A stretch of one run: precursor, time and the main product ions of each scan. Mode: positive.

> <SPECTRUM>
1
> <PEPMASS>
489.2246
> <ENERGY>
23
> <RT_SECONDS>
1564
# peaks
{53.625, 5}
{61.460, 4}
{65.018, 4}
{148.583, 5}
{179.648, 5}
{196.659, 5}
{203.550, 5}
{228.964, 10}
{489.225, 100}
END

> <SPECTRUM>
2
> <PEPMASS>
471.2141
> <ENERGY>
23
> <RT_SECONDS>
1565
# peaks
{228.956, 19}
{228.968, 31}
{398.343, 16}
{471.213, 100}
END

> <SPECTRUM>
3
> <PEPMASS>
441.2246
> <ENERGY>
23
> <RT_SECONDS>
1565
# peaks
{201.069, 4}
{315.931, 4}
{386.968, 4}
{404.108, 4}
{437.119, 4}
{441.224, 100}
END

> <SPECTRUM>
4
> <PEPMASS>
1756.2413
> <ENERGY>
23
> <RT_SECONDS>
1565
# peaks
{202.089, 100}
{220.933, 66}
{228.971, 77}
{229.320, 50}
{454.171, 58}
{509.785, 60}
{643.271, 56}
{1024.284, 56}
END

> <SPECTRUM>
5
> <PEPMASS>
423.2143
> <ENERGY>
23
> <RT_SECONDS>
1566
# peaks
{161.875, 5}
{179.931, 5}
{228.965, 12}
{362.146, 5}
{371.720, 5}
{423.214, 100}
END

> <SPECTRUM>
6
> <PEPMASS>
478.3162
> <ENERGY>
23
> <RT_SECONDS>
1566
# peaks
{61.072, 85}
{82.063, 70}
{106.057, 72}
{114.060, 77}
{191.838, 75}
{228.959, 100}
{286.723, 84}
{447.708, 84}
END

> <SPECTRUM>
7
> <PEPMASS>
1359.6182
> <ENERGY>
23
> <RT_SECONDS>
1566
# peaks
{173.476, 86}
{178.505, 81}
{196.610, 89}
{264.318, 100}
{340.597, 89}
{357.086, 96}
END

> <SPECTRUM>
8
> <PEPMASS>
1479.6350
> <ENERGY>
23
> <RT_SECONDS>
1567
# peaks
{228.965, 100}
{239.253, 56}
{267.252, 58}
{323.190, 66}
{779.493, 63}
{1026.952, 70}
{1084.459, 60}
{1102.126, 61}
END

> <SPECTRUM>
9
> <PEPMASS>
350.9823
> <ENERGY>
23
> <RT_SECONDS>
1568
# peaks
{66.883, 79}
{76.316, 88}
{80.324, 84}
{84.262, 86}
{111.153, 82}
{206.943, 100}
{208.377, 100}
END

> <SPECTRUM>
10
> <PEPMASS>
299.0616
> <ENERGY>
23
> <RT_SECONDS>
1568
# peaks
{80.065, 59}
{103.972, 55}
{104.964, 57}
{202.089, 100}
{225.128, 85}
{299.062, 87}
END

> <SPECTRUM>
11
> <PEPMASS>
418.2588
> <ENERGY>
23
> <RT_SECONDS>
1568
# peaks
{76.944, 72}
{179.860, 77}
{228.963, 100}
{266.774, 80}
{305.028, 72}
{348.099, 92}
END

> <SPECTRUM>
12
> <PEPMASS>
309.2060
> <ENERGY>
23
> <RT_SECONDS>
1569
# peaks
{200.942, 49}
{202.089, 100}
{228.965, 71}
{243.944, 56}
{259.889, 54}
{259.906, 54}
END

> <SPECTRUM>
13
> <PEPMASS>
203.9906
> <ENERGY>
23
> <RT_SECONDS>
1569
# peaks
{89.942, 16}
{102.103, 17}
{118.862, 19}
{154.105, 16}
{160.108, 16}
{202.089, 35}
{203.991, 100}
END

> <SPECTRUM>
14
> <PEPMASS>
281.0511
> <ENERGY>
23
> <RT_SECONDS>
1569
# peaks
{62.039, 32}
{64.029, 35}
{85.893, 37}
{144.057, 40}
{281.051, 100}
END

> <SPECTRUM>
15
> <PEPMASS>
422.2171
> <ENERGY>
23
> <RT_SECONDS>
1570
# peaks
{105.876, 77}
{126.017, 84}
{172.029, 74}
{248.146, 100}
END

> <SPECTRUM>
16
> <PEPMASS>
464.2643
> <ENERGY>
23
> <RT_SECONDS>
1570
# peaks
{63.086, 56}
{88.978, 54}
{90.988, 50}
{108.134, 51}
{138.150, 53}
{174.812, 51}
{202.089, 100}
{219.250, 52}
{251.911, 48}
{292.864, 50}
END

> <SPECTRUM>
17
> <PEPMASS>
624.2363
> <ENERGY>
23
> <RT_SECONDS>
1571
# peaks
{76.019, 81}
{86.046, 75}
{112.846, 87}
{176.225, 72}
{181.803, 72}
{224.069, 74}
{228.961, 100}
{508.730, 81}
END

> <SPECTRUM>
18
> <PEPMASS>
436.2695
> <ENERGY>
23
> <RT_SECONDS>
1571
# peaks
{58.292, 53}
{66.458, 58}
{68.635, 58}
{84.386, 51}
{87.561, 49}
{113.512, 48}
{150.836, 54}
{158.733, 51}
{186.387, 55}
{202.089, 100}
{337.401, 55}
END

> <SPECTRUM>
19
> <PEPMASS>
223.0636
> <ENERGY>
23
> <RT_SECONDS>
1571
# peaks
{129.834, 14}
{148.181, 18}
{199.905, 17}
{223.063, 100}
END

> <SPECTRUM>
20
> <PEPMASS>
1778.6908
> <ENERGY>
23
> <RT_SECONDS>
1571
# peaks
{166.591, 55}
{202.066, 100}
{202.089, 97}
{262.237, 58}
{264.036, 51}
{659.485, 60}
{682.147, 56}
{765.020, 64}
{851.726, 62}
{1622.599, 59}
END

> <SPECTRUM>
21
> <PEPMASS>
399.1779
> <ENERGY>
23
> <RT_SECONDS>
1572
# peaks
{74.978, 2}
{97.888, 2}
{176.911, 2}
{228.962, 5}
{330.753, 2}
{371.008, 3}
{399.178, 100}
END

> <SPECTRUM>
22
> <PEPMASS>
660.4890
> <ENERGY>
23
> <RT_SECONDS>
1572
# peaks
{88.940, 89}
{89.896, 82}
{116.152, 84}
{218.862, 90}
{323.809, 100}
{338.187, 85}
END

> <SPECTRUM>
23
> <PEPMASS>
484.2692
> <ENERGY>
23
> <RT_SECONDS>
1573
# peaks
{63.918, 22}
{174.207, 24}
{196.036, 25}
{232.741, 27}
{301.365, 24}
{416.873, 24}
{484.274, 100}
END

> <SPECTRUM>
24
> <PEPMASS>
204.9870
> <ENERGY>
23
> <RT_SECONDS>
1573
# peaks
{79.032, 8}
{88.978, 12}
{131.071, 8}
{144.091, 7}
{182.051, 10}
{204.987, 100}
END

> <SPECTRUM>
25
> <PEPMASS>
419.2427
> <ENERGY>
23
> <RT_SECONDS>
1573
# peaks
{145.852, 55}
{197.002, 50}
{202.089, 100}
{209.923, 54}
{224.168, 54}
{228.973, 89}
{241.234, 55}
{348.414, 71}
END

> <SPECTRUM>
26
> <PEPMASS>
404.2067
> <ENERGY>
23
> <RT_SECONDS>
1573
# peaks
{72.037, 94}
{122.989, 89}
{132.982, 88}
{285.274, 100}
{361.030, 98}
END

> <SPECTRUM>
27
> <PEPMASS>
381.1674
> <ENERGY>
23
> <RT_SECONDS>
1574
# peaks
{88.978, 5}
{202.089, 7}
{213.893, 5}
{223.041, 5}
{228.962, 6}
{228.975, 5}
{293.740, 4}
{310.051, 5}
{381.167, 100}
END

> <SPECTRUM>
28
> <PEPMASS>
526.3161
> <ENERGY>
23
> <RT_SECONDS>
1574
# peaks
{104.018, 13}
{171.086, 13}
{208.142, 12}
{228.968, 100}
{262.067, 13}
{321.740, 16}
{365.040, 13}
{514.251, 15}
END

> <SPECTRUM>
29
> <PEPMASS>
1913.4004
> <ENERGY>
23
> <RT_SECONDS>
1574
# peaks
{198.135, 72}
{228.966, 100}
{257.559, 69}
{275.539, 67}
{396.137, 62}
{432.516, 67}
{511.579, 67}
{826.587, 76}
{1129.260, 75}
END

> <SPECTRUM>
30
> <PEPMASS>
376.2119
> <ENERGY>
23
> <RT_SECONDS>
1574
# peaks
{56.016, 42}
{58.967, 42}
{73.885, 41}
{187.842, 43}
{228.964, 100}
{307.187, 39}
END

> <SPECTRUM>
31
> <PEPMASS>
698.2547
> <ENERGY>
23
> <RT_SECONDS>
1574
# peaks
{75.919, 73}
{77.037, 55}
{96.934, 55}
{101.062, 58}
{150.820, 52}
{163.085, 55}
{226.872, 59}
{228.965, 100}
{239.096, 67}
{258.233, 52}
{267.158, 53}
{319.223, 55}
{369.121, 58}
{400.749, 53}
END

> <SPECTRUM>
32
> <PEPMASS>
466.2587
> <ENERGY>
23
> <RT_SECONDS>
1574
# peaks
{65.983, 85}
{120.159, 100}
{228.966, 92}
{248.841, 87}
{272.322, 80}
{294.851, 98}
{322.052, 84}
{391.739, 79}
END

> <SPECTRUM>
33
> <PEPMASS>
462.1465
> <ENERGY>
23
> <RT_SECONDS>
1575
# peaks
{79.431, 82}
{88.325, 81}
{176.833, 77}
{195.463, 89}
{228.966, 98}
{262.542, 100}
{452.073, 92}
END

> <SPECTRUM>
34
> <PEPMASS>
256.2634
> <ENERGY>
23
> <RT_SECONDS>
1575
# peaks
{228.968, 2}
{256.263, 100}
END

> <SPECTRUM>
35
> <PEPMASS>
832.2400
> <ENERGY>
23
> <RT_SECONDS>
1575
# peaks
{174.949, 8}
{202.089, 17}
{221.085, 17}
{225.042, 10}
{228.961, 17}
{235.829, 8}
{239.095, 17}
{281.052, 14}
{295.104, 10}
{299.062, 21}
{351.030, 8}
{355.069, 100}
{359.030, 11}
{429.089, 18}
END

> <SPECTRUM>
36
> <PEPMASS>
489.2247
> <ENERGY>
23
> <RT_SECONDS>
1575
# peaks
{104.909, 5}
{114.883, 5}
{165.198, 5}
{192.964, 5}
{202.066, 11}
{228.971, 7}
{335.412, 6}
{341.250, 5}
{489.225, 100}
END

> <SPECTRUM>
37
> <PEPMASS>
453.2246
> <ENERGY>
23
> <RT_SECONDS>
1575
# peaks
{67.028, 20}
{76.077, 23}
{202.089, 38}
{211.778, 20}
{228.966, 27}
{345.911, 23}
{381.460, 22}
{453.225, 100}
END

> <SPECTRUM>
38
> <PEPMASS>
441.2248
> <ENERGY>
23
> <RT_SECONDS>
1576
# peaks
{55.912, 3}
{315.863, 3}
{441.224, 100}
END

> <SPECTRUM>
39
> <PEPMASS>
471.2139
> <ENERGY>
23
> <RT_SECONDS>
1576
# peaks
{88.866, 10}
{96.973, 10}
{101.969, 9}
{171.005, 11}
{228.968, 10}
{268.317, 11}
{317.714, 11}
{411.114, 11}
{419.156, 11}
{471.214, 100}
END

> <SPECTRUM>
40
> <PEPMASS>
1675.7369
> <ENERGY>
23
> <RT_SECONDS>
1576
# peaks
{159.330, 85}
{162.024, 89}
{173.084, 81}
{183.218, 91}
{228.968, 96}
{248.603, 88}
{284.647, 76}
{305.407, 97}
{344.918, 93}
{495.346, 100}
{1160.916, 99}
END

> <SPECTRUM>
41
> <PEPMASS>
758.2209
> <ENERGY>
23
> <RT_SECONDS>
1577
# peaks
{149.045, 9}
{167.056, 8}
{202.089, 10}
{221.085, 22}
{225.044, 10}
{239.095, 21}
{281.051, 41}
{299.061, 100}
{341.017, 13}
{355.069, 48}
{359.028, 35}
{415.036, 40}
{429.089, 66}
{503.107, 59}
END

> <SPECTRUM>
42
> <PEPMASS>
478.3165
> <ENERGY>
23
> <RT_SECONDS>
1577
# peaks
{202.089, 100}
{228.960, 64}
{228.973, 55}
{272.824, 52}
{278.197, 44}
{308.327, 47}
{324.362, 48}
{404.963, 44}
END

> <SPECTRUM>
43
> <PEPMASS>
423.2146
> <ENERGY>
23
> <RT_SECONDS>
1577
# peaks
{61.910, 5}
{165.796, 4}
{202.089, 9}
{228.963, 9}
{242.916, 5}
{289.199, 4}
{312.725, 4}
{332.224, 5}
{337.025, 5}
{423.214, 100}
END

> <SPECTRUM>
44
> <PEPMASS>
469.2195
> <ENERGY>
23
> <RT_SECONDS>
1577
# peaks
{103.113, 16}
{228.968, 32}
{395.102, 16}
{469.219, 100}
END

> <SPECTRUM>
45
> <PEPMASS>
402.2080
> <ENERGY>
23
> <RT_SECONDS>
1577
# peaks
{202.078, 100}
{206.011, 18}
{218.247, 18}
{228.968, 16}
{243.055, 15}
{313.881, 16}
END

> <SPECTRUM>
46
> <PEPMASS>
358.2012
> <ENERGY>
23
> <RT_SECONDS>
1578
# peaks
{66.995, 19}
{89.902, 19}
{202.078, 100}
{295.065, 18}
{346.240, 18}
{352.850, 19}
END

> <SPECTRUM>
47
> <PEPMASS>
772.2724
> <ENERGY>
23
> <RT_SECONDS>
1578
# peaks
{95.949, 15}
{107.967, 22}
{202.078, 100}
{218.954, 17}
{221.085, 26}
{228.965, 26}
{299.835, 16}
{387.959, 15}
{409.846, 17}
{419.216, 19}
{548.671, 19}
END

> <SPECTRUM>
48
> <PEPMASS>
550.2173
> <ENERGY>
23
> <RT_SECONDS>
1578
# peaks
{60.925, 17}
{103.142, 15}
{126.054, 14}
{154.184, 13}
{164.013, 14}
{199.213, 16}
{202.078, 100}
{228.958, 17}
{228.971, 31}
{375.418, 15}
{419.124, 14}
{461.908, 14}
END

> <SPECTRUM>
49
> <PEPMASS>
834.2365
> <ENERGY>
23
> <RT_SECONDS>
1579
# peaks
{92.088, 18}
{159.923, 14}
{182.798, 15}
{202.078, 100}
{355.072, 16}
{356.070, 22}
{358.068, 15}
{560.649, 14}
{599.303, 15}
{604.770, 17}
{668.409, 17}
END

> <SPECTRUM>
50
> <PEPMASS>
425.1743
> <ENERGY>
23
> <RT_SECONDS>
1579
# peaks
{81.089, 12}
{98.981, 10}
{109.068, 12}
{142.147, 12}
{198.156, 13}
{202.078, 77}
{228.960, 16}
{228.971, 24}
{235.206, 12}
{386.445, 11}
{425.175, 100}
END

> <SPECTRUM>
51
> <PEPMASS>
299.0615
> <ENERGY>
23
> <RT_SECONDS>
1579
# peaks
{51.050, 15}
{71.999, 16}
{123.849, 16}
{170.934, 15}
{202.078, 100}
{225.128, 57}
{257.733, 16}
{299.061, 24}
END

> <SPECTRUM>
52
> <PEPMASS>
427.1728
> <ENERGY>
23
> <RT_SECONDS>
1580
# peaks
{52.926, 11}
{60.994, 11}
{72.971, 10}
{87.096, 12}
{188.782, 12}
{265.750, 11}
{362.820, 13}
{427.172, 100}
END

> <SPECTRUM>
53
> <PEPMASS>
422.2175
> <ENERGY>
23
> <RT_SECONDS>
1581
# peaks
{80.430, 89}
{91.259, 94}
{107.717, 85}
{138.233, 86}
{150.957, 89}
{179.691, 82}
{206.854, 100}
{321.603, 81}
{405.178, 81}
END

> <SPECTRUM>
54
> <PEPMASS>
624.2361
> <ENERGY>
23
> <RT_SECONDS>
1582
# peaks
{89.048, 86}
{219.255, 82}
{501.875, 100}
{590.040, 99}
END

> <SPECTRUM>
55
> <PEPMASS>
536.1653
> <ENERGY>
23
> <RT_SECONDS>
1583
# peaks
{93.999, 62}
{145.163, 59}
{202.089, 100}
{259.283, 71}
{281.052, 65}
{299.061, 77}
{503.108, 83}
{519.138, 74}
END

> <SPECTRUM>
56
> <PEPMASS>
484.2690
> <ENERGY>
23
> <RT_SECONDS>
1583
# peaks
{105.965, 14}
{136.121, 12}
{202.066, 20}
{202.089, 20}
{228.964, 25}
{266.070, 12}
{484.274, 100}
END

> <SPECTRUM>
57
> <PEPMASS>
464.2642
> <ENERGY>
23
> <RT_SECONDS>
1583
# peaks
{68.035, 49}
{74.452, 48}
{228.966, 100}
{261.285, 58}
END

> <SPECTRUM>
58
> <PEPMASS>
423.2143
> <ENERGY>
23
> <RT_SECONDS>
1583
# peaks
{55.925, 67}
{87.917, 71}
{159.110, 74}
{228.961, 100}
{228.973, 95}
{276.859, 69}
END

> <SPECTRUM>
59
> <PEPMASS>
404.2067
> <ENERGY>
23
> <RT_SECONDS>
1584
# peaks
{76.874, 48}
{211.178, 48}
{228.964, 100}
{404.210, 52}
END

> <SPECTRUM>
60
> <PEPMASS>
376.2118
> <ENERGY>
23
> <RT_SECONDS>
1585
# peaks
{63.052, 49}
{139.825, 36}
{180.000, 43}
{185.799, 38}
{201.255, 43}
{201.939, 40}
{202.089, 68}
{228.965, 100}
{247.976, 39}
END

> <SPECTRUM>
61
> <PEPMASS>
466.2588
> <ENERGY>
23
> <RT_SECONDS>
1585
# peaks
{142.090, 33}
{228.966, 100}
{313.908, 32}
{433.458, 32}
END

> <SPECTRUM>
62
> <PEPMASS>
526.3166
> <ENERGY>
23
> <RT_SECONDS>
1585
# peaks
{74.887, 71}
{157.830, 75}
{203.942, 75}
{218.928, 72}
{327.201, 100}
END

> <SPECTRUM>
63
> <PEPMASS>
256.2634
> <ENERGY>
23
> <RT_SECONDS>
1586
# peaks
{256.263, 100}
END

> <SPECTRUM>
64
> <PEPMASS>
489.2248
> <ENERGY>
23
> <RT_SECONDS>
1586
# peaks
{94.884, 2}
{132.869, 2}
{139.152, 2}
{160.138, 2}
{227.961, 2}
{228.962, 4}
{228.974, 2}
{381.887, 2}
{430.109, 2}
{489.225, 100}
END

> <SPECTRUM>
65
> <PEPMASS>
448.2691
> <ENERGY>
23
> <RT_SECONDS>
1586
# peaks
{71.976, 69}
{118.903, 77}
{170.861, 83}
{228.964, 100}
{289.214, 74}
{327.724, 70}
{343.850, 71}
END

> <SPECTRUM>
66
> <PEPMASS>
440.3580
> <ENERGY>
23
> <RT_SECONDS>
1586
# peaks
{99.918, 84}
{207.812, 82}
{282.937, 87}
{416.015, 100}
END

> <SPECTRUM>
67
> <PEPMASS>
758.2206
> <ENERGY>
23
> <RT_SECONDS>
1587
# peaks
{149.045, 11}
{167.056, 9}
{221.085, 11}
{228.962, 8}
{239.096, 22}
{281.050, 32}
{295.104, 9}
{299.062, 100}
{341.018, 15}
{355.070, 39}
{359.029, 25}
{415.035, 33}
{429.088, 66}
{503.107, 55}
END

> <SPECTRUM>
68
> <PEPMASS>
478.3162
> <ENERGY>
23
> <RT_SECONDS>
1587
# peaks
{52.848, 51}
{58.294, 55}
{60.569, 52}
{65.129, 54}
{157.324, 46}
{191.385, 58}
{228.962, 100}
{228.975, 45}
{468.006, 46}
END

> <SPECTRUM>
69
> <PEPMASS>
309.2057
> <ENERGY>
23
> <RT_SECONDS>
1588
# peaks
{50.168, 65}
{50.718, 67}
{52.121, 60}
{59.702, 73}
{94.922, 89}
{213.620, 79}
{228.967, 100}
{309.205, 96}
END

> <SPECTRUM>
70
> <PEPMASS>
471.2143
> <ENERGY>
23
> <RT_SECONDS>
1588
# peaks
{54.024, 5}
{92.890, 4}
{98.006, 5}
{108.912, 5}
{139.061, 5}
{145.040, 4}
{228.970, 5}
{396.814, 5}
{430.801, 5}
{471.214, 100}
END

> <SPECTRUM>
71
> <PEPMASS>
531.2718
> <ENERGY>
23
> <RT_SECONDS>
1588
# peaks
{147.001, 5}
{173.183, 5}
{228.961, 11}
{278.818, 6}
{430.836, 5}
{531.271, 100}
END

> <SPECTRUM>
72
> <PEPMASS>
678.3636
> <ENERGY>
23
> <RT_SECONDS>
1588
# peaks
{76.078, 44}
{112.918, 50}
{159.922, 49}
{190.834, 43}
{201.869, 46}
{211.055, 42}
{228.967, 100}
{356.879, 57}
{487.555, 49}
END

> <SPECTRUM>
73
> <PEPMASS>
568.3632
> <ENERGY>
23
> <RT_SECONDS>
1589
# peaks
{68.070, 46}
{131.173, 43}
{228.967, 100}
{242.746, 47}
{247.835, 68}
{289.185, 38}
{333.065, 47}
END

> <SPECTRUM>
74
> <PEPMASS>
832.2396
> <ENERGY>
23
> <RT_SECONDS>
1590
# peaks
{138.048, 9}
{202.089, 16}
{221.085, 18}
{228.967, 19}
{239.095, 19}
{281.052, 13}
{299.063, 33}
{301.794, 10}
{355.070, 100}
{415.038, 10}
{429.089, 13}
{503.107, 13}
{531.842, 9}
{609.944, 10}
END

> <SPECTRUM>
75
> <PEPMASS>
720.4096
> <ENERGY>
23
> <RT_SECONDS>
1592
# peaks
{122.971, 33}
{135.932, 31}
{188.043, 29}
{228.966, 100}
{366.661, 36}
{434.760, 34}
{530.188, 34}
{636.144, 39}
{641.927, 37}
END

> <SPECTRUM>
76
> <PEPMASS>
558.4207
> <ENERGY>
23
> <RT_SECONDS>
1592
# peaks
{89.060, 80}
{95.980, 50}
{98.109, 50}
{133.086, 100}
{141.915, 62}
{165.987, 53}
{185.894, 52}
{194.008, 68}
{260.871, 52}
END

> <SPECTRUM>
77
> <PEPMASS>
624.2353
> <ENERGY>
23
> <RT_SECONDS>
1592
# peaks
{171.217, 52}
{183.988, 44}
{202.066, 82}
{228.969, 100}
{238.221, 42}
{268.072, 44}
{559.777, 48}
END

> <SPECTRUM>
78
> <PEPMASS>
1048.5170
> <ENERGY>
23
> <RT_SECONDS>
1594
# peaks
{201.928, 13}
{202.078, 100}
{203.084, 22}
{228.967, 15}
{901.099, 14}
END

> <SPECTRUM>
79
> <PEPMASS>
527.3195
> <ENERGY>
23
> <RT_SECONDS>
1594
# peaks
{61.111, 86}
{61.427, 82}
{63.402, 83}
{73.674, 87}
{89.060, 100}
{89.786, 90}
{124.748, 100}
{137.643, 87}
{139.363, 87}
{156.633, 90}
{181.272, 78}
{376.819, 91}
END

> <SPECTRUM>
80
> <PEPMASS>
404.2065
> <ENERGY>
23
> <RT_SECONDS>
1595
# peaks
{78.026, 13}
{96.989, 12}
{116.087, 15}
{131.067, 13}
{131.996, 12}
{151.169, 13}
{202.077, 100}
{203.083, 15}
{228.962, 25}
{284.878, 16}
END

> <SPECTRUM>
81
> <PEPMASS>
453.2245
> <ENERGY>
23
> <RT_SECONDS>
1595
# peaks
{88.978, 4}
{89.060, 5}
{105.903, 4}
{187.191, 4}
{202.077, 30}
{228.962, 6}
{453.225, 100}
END

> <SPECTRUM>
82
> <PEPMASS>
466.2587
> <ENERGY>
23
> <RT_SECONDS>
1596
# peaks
{74.953, 47}
{228.962, 100}
{410.833, 48}
END

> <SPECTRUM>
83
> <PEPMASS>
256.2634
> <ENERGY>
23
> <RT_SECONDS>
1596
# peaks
{256.263, 100}
END

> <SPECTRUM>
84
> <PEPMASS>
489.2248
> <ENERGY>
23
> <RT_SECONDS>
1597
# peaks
{53.908, 2}
{84.874, 1}
{88.978, 2}
{129.151, 1}
{178.787, 2}
{228.964, 3}
{242.236, 2}
{384.031, 2}
{384.917, 2}
{489.225, 100}
END

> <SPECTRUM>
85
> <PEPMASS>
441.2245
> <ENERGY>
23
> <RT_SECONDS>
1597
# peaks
{92.995, 1}
{228.961, 2}
{441.224, 100}
END

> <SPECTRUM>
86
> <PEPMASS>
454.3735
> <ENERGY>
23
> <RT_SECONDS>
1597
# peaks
{51.025, 50}
{131.145, 53}
{202.089, 100}
{228.966, 87}
{320.084, 49}
{437.350, 69}
END

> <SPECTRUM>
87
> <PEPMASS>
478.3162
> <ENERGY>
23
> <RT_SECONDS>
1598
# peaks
{53.975, 40}
{97.956, 42}
{228.962, 100}
{228.974, 52}
{242.035, 46}
{277.003, 45}
{302.920, 36}
{352.301, 49}
END

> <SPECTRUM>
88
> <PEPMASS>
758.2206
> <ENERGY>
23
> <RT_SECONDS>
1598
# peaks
{149.045, 16}
{184.074, 15}
{221.085, 19}
{228.963, 15}
{239.094, 15}
{281.051, 49}
{295.104, 16}
{299.061, 100}
{341.019, 15}
{355.070, 43}
{359.028, 40}
{415.035, 44}
{429.088, 58}
{503.108, 56}
END

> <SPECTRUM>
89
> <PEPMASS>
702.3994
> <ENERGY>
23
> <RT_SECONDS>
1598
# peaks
{83.072, 29}
{88.070, 32}
{89.060, 48}
{116.837, 28}
{118.011, 28}
{133.086, 84}
{177.112, 42}
{228.964, 100}
{348.033, 32}
{448.056, 29}
{464.350, 33}
{503.307, 58}
{579.445, 33}
{624.251, 35}
END

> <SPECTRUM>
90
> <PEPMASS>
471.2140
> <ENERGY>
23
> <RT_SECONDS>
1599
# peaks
{65.931, 2}
{92.064, 2}
{98.988, 2}
{228.971, 6}
{307.905, 2}
{321.211, 2}
{398.158, 2}
{398.833, 2}
{404.972, 2}
{471.214, 100}
END

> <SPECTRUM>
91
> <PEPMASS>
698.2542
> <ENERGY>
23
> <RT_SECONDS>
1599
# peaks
{221.085, 95}
{228.965, 100}
{239.094, 73}
{357.839, 51}
{369.124, 66}
{440.462, 56}
{472.753, 51}
END

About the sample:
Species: Homo sapiens
Instrument: Thermo Orbitrap Exploris 240
Time: 48 hours post infection
Strain: HFF-hTERT fibroblasts
Material: cultured fibroblast cells
Treatment: mock infection
This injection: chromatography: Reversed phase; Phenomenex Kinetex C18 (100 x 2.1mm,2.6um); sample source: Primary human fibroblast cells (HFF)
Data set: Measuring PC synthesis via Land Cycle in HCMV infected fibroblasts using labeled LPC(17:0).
